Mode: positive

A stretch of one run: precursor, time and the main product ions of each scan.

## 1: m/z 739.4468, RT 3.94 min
mz <- c(147.0475, 151.0404, 152.0416, 160.0463, 172.1488, 233.0790, 622.0251, 737.2499, 739.4440)
intensity <- c(4, 21, 3, 3, 3, 3, 4, 7, 100)

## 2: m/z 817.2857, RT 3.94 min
mz <- c(137.0616, 151.0395, 152.0412, 153.0547, 154.0618, 259.0966, 285.1256, 293.0799, 301.1099, 307.0979, 311.0979, 313.1010, 319.1023, 325.1057, 327.0860, 339.1254, 351.1222, 363.1246, 497.1611, 498.1597, 499.1751, 500.1817, 510.1632, 511.1726, 513.1706, 526.1625, 527.1709, 538.1575, 539.1694, 540.1752, 662.2114, 663.2246, 664.2230, 691.2223, 815.2702, 817.2922)
intensity <- c(5, 100, 9, 67, 4, 16, 4, 5, 17, 5, 6, 5, 4, 5, 11, 6, 5, 5, 43, 17, 9, 5, 8, 5, 5, 5, 5, 8, 8, 4, 25, 21, 10, 4, 4, 5)

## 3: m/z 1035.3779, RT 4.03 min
mz <- c(137.0580, 138.0555, 151.0399, 152.0426, 181.0908, 191.0705, 204.0866, 233.0831, 259.0977, 277.0819, 297.1127, 309.1145, 310.1166, 311.1318, 321.1143, 323.1300, 325.1067, 326.1108, 327.1255, 339.1217, 351.1253, 363.1213, 366.1404, 411.2494, 412.2464, 461.1571, 494.1826, 499.1751, 500.1771, 511.1790, 513.1486, 539.2211, 565.1449, 1016.3571, 1033.3717, 1035.3640)
intensity <- c(19, 9, 100, 7, 6, 8, 11, 23, 11, 6, 14, 9, 7, 6, 12, 5, 15, 7, 7, 25, 8, 7, 9, 11, 6, 6, 5, 25, 14, 6, 8, 5, 6, 5, 17, 7)

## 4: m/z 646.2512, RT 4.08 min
mz <- c(137.0597, 145.0638, 151.0771, 175.0777, 175.1091, 177.0916, 187.0758, 201.0914, 213.0926, 265.0877, 291.1031, 297.1129, 298.1169, 299.1266, 303.1038, 307.0970, 309.1114, 317.1161, 321.1121, 323.1290, 333.1128, 334.1195, 335.1278, 336.1342, 337.1426, 347.1297, 361.1428, 437.1952, 469.1639, 481.1639, 495.1824, 507.1852, 508.1871, 521.1951, 522.1998, 646.2523)
intensity <- c(27, 4, 7, 16, 4, 4, 35, 35, 5, 7, 7, 100, 18, 9, 10, 8, 12, 14, 21, 8, 20, 6, 23, 4, 5, 11, 5, 10, 7, 6, 7, 5, 5, 13, 4, 4)

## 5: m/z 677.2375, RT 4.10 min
mz <- c(137.0603, 151.0392, 152.0437, 161.0590, 189.0555, 203.0702, 227.0660, 265.0840, 293.0812, 294.0862, 319.0951, 320.1014, 321.1072, 323.1269, 325.1073, 326.1120, 327.1216, 337.1451, 339.1205, 351.1222, 352.1330, 353.1247, 357.1136, 375.1249, 417.1339, 437.1917, 459.1423, 471.1444, 472.1500, 499.1709, 526.1968, 527.1989, 528.2119, 535.1779, 675.2245, 677.2377)
intensity <- c(24, 100, 6, 6, 11, 5, 7, 6, 49, 8, 26, 7, 5, 13, 51, 14, 8, 9, 4, 23, 4, 5, 4, 6, 4, 7, 4, 6, 4, 8, 31, 10, 5, 5, 4, 32)

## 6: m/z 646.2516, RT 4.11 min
mz <- c(137.0602, 151.0390, 151.0772, 175.0756, 187.0763, 188.0795, 201.0907, 202.0941, 265.0870, 277.0853, 291.1039, 297.1134, 298.1165, 299.1261, 303.1015, 307.0973, 309.1141, 315.1034, 317.1169, 321.1130, 322.1171, 323.1271, 333.1117, 334.1165, 335.1283, 336.1270, 345.1098, 347.1272, 359.1279, 457.1647, 469.1681, 495.1759, 507.1789, 508.1827, 521.1950, 522.1981)
intensity <- c(24, 4, 4, 11, 29, 5, 38, 4, 8, 7, 7, 100, 18, 11, 10, 9, 7, 5, 9, 26, 4, 7, 26, 8, 24, 6, 5, 15, 5, 4, 5, 6, 6, 5, 12, 6)

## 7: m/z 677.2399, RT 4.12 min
mz <- c(131.0509, 137.0597, 151.0394, 152.0413, 153.0545, 163.0762, 175.0754, 189.0539, 191.0705, 259.0974, 265.0841, 293.0818, 294.0862, 297.1119, 319.0985, 323.1263, 325.1075, 326.1117, 333.1116, 337.1443, 338.1458, 339.1247, 351.1233, 362.1142, 363.1231, 364.1310, 365.1334, 375.1223, 391.1563, 471.1450, 499.1776, 525.1906, 526.1994, 527.2033, 528.2089, 677.2386)
intensity <- c(8, 46, 100, 10, 11, 6, 6, 9, 7, 6, 9, 34, 9, 19, 12, 8, 44, 13, 5, 33, 6, 8, 21, 6, 7, 54, 12, 7, 5, 6, 6, 7, 30, 29, 11, 22)

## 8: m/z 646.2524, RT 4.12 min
mz <- c(137.0600, 151.0750, 175.0762, 177.0907, 187.0759, 188.0803, 201.0916, 202.0937, 265.0886, 277.0845, 291.1011, 297.1122, 298.1157, 299.1295, 303.0993, 307.0965, 309.1125, 317.1188, 321.1144, 322.1167, 323.1280, 333.1130, 334.1194, 335.1276, 336.1316, 345.1131, 347.1290, 349.1447, 361.1416, 449.1392, 469.1655, 481.1670, 495.1844, 521.1927, 522.1951, 644.0149)
intensity <- c(37, 10, 19, 6, 44, 7, 50, 7, 5, 7, 8, 100, 17, 16, 11, 14, 13, 10, 27, 6, 13, 33, 8, 37, 7, 8, 19, 7, 5, 5, 8, 8, 5, 14, 5, 7)

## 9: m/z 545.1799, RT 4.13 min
mz <- c(125.0589, 137.0581, 151.0390, 152.0440, 153.0543, 211.0789, 221.1176, 241.0883, 269.0773, 305.1160, 315.1057, 326.1080, 333.1109, 334.1188, 335.1216, 337.1076, 338.1079, 343.0931, 363.1253, 364.1288, 365.1354, 392.1207, 499.1408, 499.1717, 516.1784, 543.1685, 545.1815)
intensity <- c(2, 3, 100, 8, 3, 2, 8, 6, 2, 3, 4, 3, 11, 4, 4, 3, 2, 2, 4, 21, 11, 3, 3, 4, 2, 8, 8)

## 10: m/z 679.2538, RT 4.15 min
mz <- c(131.0490, 137.0600, 138.0639, 151.0396, 152.0424, 153.0547, 159.0427, 163.0752, 191.0708, 259.0950, 293.0800, 294.0874, 297.1128, 325.1065, 333.1124, 337.1430, 339.1235, 348.1473, 351.1573, 352.1602, 362.1148, 363.1203, 364.1303, 365.1347, 367.1223, 385.1328, 401.1415, 403.1505, 493.1654, 524.1819, 525.1893, 526.1956, 527.2057, 528.2101, 677.2394, 679.2466)
intensity <- c(10, 89, 7, 100, 11, 20, 18, 12, 14, 11, 16, 7, 21, 24, 8, 17, 9, 15, 68, 18, 17, 17, 85, 25, 12, 15, 15, 11, 9, 10, 24, 24, 32, 10, 17, 14)

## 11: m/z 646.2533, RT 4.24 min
mz <- c(137.0596, 151.0769, 175.0760, 177.0928, 187.0761, 201.0914, 202.0947, 213.0910, 237.0900, 291.1006, 297.1133, 298.1171, 299.1264, 303.1046, 307.0961, 309.1095, 315.1006, 317.1194, 321.1137, 322.1181, 323.1279, 333.1129, 334.1157, 335.1256, 336.1317, 347.1298, 348.1320, 361.1413, 469.1632, 489.1711, 495.1834, 507.1801, 508.1834, 521.1936, 522.2083, 644.0038)
intensity <- c(30, 4, 10, 6, 49, 46, 8, 6, 4, 6, 100, 24, 12, 8, 7, 9, 5, 6, 27, 7, 9, 36, 5, 26, 6, 19, 4, 5, 8, 4, 4, 6, 5, 16, 4, 6)

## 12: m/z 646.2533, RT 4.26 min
mz <- c(137.0596, 175.0768, 177.0905, 187.0760, 188.0801, 201.0915, 202.0952, 213.0907, 237.0923, 265.0883, 267.1027, 277.0842, 291.1009, 297.1126, 298.1155, 299.1248, 303.1039, 307.0969, 309.1132, 317.1196, 321.1119, 323.1274, 333.1134, 334.1199, 335.1266, 336.1313, 345.1147, 347.1288, 349.1444, 361.1417, 443.1499, 469.1602, 507.1778, 521.1938, 522.2046, 644.0160)
intensity <- c(29, 11, 5, 32, 7, 40, 5, 4, 4, 6, 4, 5, 10, 100, 22, 10, 10, 10, 7, 7, 17, 8, 26, 6, 25, 6, 4, 15, 6, 5, 4, 4, 5, 14, 4, 5)

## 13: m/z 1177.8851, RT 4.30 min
mz <- c(339.2675, 357.2795, 358.2820, 359.2854, 375.2888, 376.2926, 393.2984, 785.5938, 786.5997)
intensity <- c(7, 100, 27, 4, 18, 3, 2, 12, 6)

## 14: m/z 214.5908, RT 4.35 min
mz <- c(94.0412, 95.0474, 121.0626, 122.0376, 123.0442, 124.0527, 133.9304, 137.0599, 138.0654, 147.9847, 160.9907, 161.9957, 179.0011, 180.0077, 194.9725, 195.9745, 197.0122, 198.0171, 208.9562, 209.9596, 210.9604)
intensity <- c(10, 6, 9, 9, 48, 6, 12, 100, 6, 7, 47, 13, 34, 7, 8, 8, 11, 6, 5, 16, 8)

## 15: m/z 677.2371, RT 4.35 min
mz <- c(131.0481, 137.0607, 151.0388, 152.0410, 153.0546, 159.0428, 163.0753, 207.1391, 259.0982, 297.1078, 313.1036, 325.1091, 339.1222, 350.1631, 350.6667, 351.1139, 351.1635, 352.1631, 362.1150, 363.1209, 364.1296, 365.1325, 369.1386, 373.1456, 387.1508, 401.1407, 402.1406, 493.1595, 507.1784, 510.1623, 523.1752, 524.1835, 525.1880, 526.2027, 527.2094, 677.2416)
intensity <- c(13, 60, 100, 10, 19, 18, 15, 17, 26, 11, 10, 11, 18, 33, 15, 12, 19, 10, 50, 31, 61, 19, 10, 10, 34, 38, 17, 28, 11, 11, 24, 71, 42, 25, 18, 13)

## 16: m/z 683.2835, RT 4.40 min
mz <- c(123.0796, 129.0716, 137.0603, 145.0637, 151.0395, 151.0748, 152.0457, 152.0771, 157.0688, 159.0755, 165.0885, 189.0892, 203.1068, 205.0852, 219.0641, 233.0816, 234.0859, 279.1039, 281.1199, 311.1295, 312.1300, 313.1383, 325.1086, 327.1596, 328.1652, 329.1399, 330.1389, 339.1193, 343.1115, 357.1330, 358.1343, 501.1520, 529.1951, 557.1772, 622.0353, 681.2444)
intensity <- c(6, 5, 64, 7, 44, 71, 6, 6, 8, 6, 11, 9, 61, 20, 6, 100, 10, 5, 13, 69, 15, 5, 9, 42, 10, 16, 7, 20, 6, 92, 14, 7, 6, 8, 7, 6)

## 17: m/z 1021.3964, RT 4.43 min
mz <- c(120.0848, 137.0595, 138.0553, 151.0381, 152.0421, 203.1051, 205.1225, 217.1221, 259.0988, 271.0974, 283.0993, 311.0919, 325.1451, 327.1405, 337.1437, 338.1425, 339.1237, 339.1644, 341.1790, 343.1507, 359.1278, 391.1165, 485.1953, 487.1857, 497.1617, 498.1608, 499.1653, 500.1922, 681.2363, 813.3004, 869.3442, 1001.3961, 1004.3967, 1018.3673, 1021.3995)
intensity <- c(5, 10, 10, 100, 12, 8, 9, 8, 11, 11, 5, 5, 6, 5, 9, 7, 10, 7, 5, 8, 6, 5, 5, 8, 17, 10, 8, 5, 9, 9, 8, 5, 9, 8, 7)

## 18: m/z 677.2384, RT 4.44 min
mz <- c(137.0598, 151.0393, 152.0410, 161.0616, 189.0859, 191.0692, 201.0925, 259.0963, 279.1056, 293.0783, 297.1133, 307.0988, 308.1007, 309.1102, 311.1277, 325.1100, 337.1064, 337.1403, 339.1216, 340.1309, 350.1077, 353.1359, 362.1133, 363.1194, 364.1335, 402.1450, 484.1639, 497.1602, 499.1764, 500.1754, 509.2003, 527.2080, 537.1868, 622.0324, 661.2411, 677.2344)
intensity <- c(20, 100, 5, 4, 4, 6, 4, 6, 8, 4, 4, 20, 5, 7, 11, 4, 5, 4, 45, 12, 4, 4, 8, 8, 10, 4, 4, 9, 23, 5, 5, 11, 4, 5, 4, 13)

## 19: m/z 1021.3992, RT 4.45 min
mz <- c(137.0589, 138.0556, 147.0414, 151.0400, 151.0765, 152.0430, 221.1156, 259.0970, 285.1140, 297.1105, 325.1100, 335.1252, 337.1454, 339.1216, 341.1689, 349.1368, 351.1274, 355.1582, 359.1298, 366.1433, 483.1787, 497.1637, 499.1639, 521.1826, 541.2004, 663.2581, 681.2234, 866.3287, 869.3529, 985.3658, 1003.3820)
intensity <- c(20, 8, 5, 100, 7, 7, 5, 12, 6, 9, 6, 6, 22, 13, 6, 7, 5, 5, 6, 5, 5, 28, 5, 5, 5, 6, 7, 6, 6, 6, 9)

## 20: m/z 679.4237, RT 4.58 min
mz <- c(151.0401, 151.0753, 153.0603, 159.0443, 165.0562, 205.1198, 233.0794, 239.0695, 321.0762, 322.0794, 325.1053, 326.1183, 338.0823, 339.1562, 353.1006, 364.1295, 365.1341, 665.2672, 679.4251)
intensity <- c(8, 2, 1, 1, 1, 1, 2, 1, 2, 2, 2, 3, 1, 1, 6, 1, 1, 2, 100)

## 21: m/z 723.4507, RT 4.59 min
mz <- c(164.9182, 723.4514)
intensity <- c(3, 100)

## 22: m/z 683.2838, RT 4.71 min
mz <- c(137.0605, 142.9395, 151.0371, 151.0723, 189.1377, 203.1074, 205.1224, 265.0855, 279.1384, 293.0793, 311.1644, 321.0760, 322.0808, 323.0831, 339.1255, 353.0999, 354.1057, 355.1046, 397.2686, 593.1295, 683.2838)
intensity <- c(9, 6, 14, 9, 5, 9, 6, 6, 6, 5, 11, 100, 23, 7, 7, 36, 19, 6, 7, 6, 9)

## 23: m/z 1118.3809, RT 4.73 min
mz <- c(138.0553, 151.0376, 366.1388, 397.2710, 497.3635, 498.3615, 644.0103, 645.0103, 646.0136)
intensity <- c(10, 7, 7, 10, 34, 10, 100, 12, 4)

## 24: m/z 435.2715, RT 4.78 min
mz <- c(111.0418, 127.0360, 156.0750, 215.0883, 216.0918, 217.1041, 349.1958, 397.2735, 435.2704)
intensity <- c(3, 4, 4, 100, 12, 6, 3, 4, 44)

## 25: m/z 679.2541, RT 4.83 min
mz <- c(137.0592, 151.0393, 152.0430, 191.0687, 202.1014, 203.1143, 261.0880, 275.1093, 293.1178, 297.1129, 307.1272, 310.1231, 311.1306, 325.1450, 326.1471, 339.1204, 340.1327, 353.1355, 364.1343, 365.1282, 371.1281, 379.1583, 391.1583, 403.1546, 512.1826, 527.2095, 528.2141, 677.2380, 679.2541)
intensity <- c(4, 22, 3, 5, 3, 2, 5, 6, 10, 2, 4, 11, 3, 100, 19, 3, 3, 3, 4, 2, 3, 4, 2, 3, 2, 6, 2, 4, 6)

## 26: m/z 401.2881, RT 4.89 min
mz <- c(98.9642, 115.9632, 116.9735, 117.9591, 118.9569, 133.9718, 137.0607, 206.9688, 311.9453, 331.9532, 373.9661, 393.9646, 397.9707, 401.2880)
intensity <- c(3, 28, 7, 21, 4, 12, 5, 3, 4, 4, 5, 5, 7, 100)

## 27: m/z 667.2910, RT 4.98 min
mz <- c(131.0887, 135.0446, 136.0515, 137.0603, 151.0389, 151.0749, 152.0430, 152.0803, 159.0815, 164.0818, 165.0886, 173.0965, 174.1009, 177.0891, 191.1072, 203.1067, 205.1231, 217.1248, 219.1393, 259.0974, 285.1092, 307.0983, 308.1035, 311.1210, 323.1615, 326.1148, 327.1203, 328.1167, 339.1242, 340.1305, 341.1732, 622.0317, 623.0250, 665.2791, 667.2817)
intensity <- c(5, 42, 9, 60, 31, 100, 10, 8, 40, 7, 9, 18, 9, 9, 27, 24, 13, 14, 9, 6, 6, 13, 7, 6, 6, 39, 15, 7, 32, 9, 14, 55, 9, 7, 19)

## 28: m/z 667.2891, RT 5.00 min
mz <- c(105.0693, 133.0668, 135.0428, 137.0598, 138.0611, 145.0636, 151.0392, 151.0763, 152.0424, 159.0802, 165.0915, 177.0896, 191.1061, 203.0692, 203.1078, 205.1198, 217.1199, 307.0969, 321.1188, 322.1141, 323.1234, 326.1152, 339.1205, 340.1264, 341.1745, 350.1496, 473.1579, 475.1705, 512.2042, 529.2198, 622.0300, 623.0264, 665.2795, 667.2987)
intensity <- c(5, 7, 6, 100, 4, 10, 16, 18, 4, 12, 26, 16, 5, 5, 20, 6, 8, 5, 4, 4, 4, 4, 22, 11, 4, 5, 7, 4, 4, 8, 33, 5, 14, 7)

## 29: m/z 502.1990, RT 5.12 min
mz <- c(101.0706, 137.0592, 151.0382, 156.0120, 163.0791, 165.0911, 218.0950, 219.1742, 220.1782, 285.0218, 307.1053, 310.2166, 319.1363, 340.1314, 341.1378, 364.1369, 374.1786, 502.1972)
intensity <- c(3, 5, 6, 17, 3, 4, 3, 100, 7, 11, 3, 3, 3, 5, 3, 4, 7, 27)

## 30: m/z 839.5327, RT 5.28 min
mz <- c(227.2024, 228.2041, 229.2024, 359.2933, 399.2831, 406.1867, 415.2578, 421.2693, 459.2512, 460.2466, 766.5014, 767.5046, 802.5342, 803.5256, 839.5336)
intensity <- c(1, 1, 1, 1, 1, 1, 1, 2, 1, 1, 1, 1, 1, 1, 100)

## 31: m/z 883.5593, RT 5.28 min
mz <- c(359.2971, 413.2101, 415.2132, 417.2036, 433.2223, 449.2234, 451.2714, 473.2031, 507.2997, 508.3012, 509.3033, 525.3029, 769.5043, 771.5031, 789.5148, 883.5589)
intensity <- c(4, 7, 3, 2, 2, 2, 2, 3, 11, 3, 3, 2, 2, 5, 2, 100)

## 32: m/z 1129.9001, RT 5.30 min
mz <- c(149.1334, 163.1494, 169.1230, 177.1636, 195.1401, 209.1544, 223.1698, 245.2261, 263.2022, 323.2752, 341.2847, 342.2860, 359.2948, 360.2983, 361.3020)
intensity <- c(4, 3, 3, 3, 3, 3, 3, 2, 3, 5, 15, 3, 100, 28, 3)

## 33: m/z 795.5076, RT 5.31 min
mz <- c(189.1656, 227.2059, 359.2962, 397.2405, 398.2458, 415.2525, 416.2597, 417.2587, 419.2547, 421.2699, 433.2653, 434.2666, 435.2653, 436.2726, 437.2530, 451.2747, 452.2790, 453.2711, 755.5371, 791.5549, 792.5541, 793.5529, 795.5082)
intensity <- c(1, 1, 1, 3, 1, 10, 4, 1, 1, 3, 11, 6, 1, 1, 1, 7, 7, 1, 1, 2, 10, 2, 100)

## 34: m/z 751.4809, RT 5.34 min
mz <- c(359.2989, 751.4813)
intensity <- c(6, 100)

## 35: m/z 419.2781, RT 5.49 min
mz <- c(120.0130, 129.0528, 136.0750, 145.1016, 227.1999, 277.0688, 339.1698, 417.2231, 419.2768)
intensity <- c(2, 5, 2, 3, 2, 15, 2, 16, 100)

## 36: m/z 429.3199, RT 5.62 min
mz <- c(85.0297, 324.3241, 325.3278, 371.1918, 429.3185)
intensity <- c(3, 10, 2, 3, 100)

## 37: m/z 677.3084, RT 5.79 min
mz <- c(151.0729, 159.0419, 160.0441, 203.1075, 213.0887, 214.0927, 327.1577, 349.1420, 350.1462, 351.1568, 352.1596, 367.1513, 368.1208, 675.2919, 677.3080)
intensity <- c(3, 52, 6, 2, 14, 6, 2, 56, 17, 100, 27, 2, 2, 2, 68)

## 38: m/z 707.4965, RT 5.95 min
mz <- c(534.5284, 707.4922)
intensity <- c(7, 100)

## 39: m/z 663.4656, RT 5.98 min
mz <- c(622.0283, 663.4644)
intensity <- c(13, 100)

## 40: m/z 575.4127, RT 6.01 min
mz <- c(133.0610, 151.1116, 214.0824, 226.0793, 276.0653, 277.0684, 283.2624, 395.3734, 413.3774, 414.3864, 573.3746, 575.4124)
intensity <- c(1, 1, 4, 3, 11, 2, 1, 3, 4, 2, 2, 100)
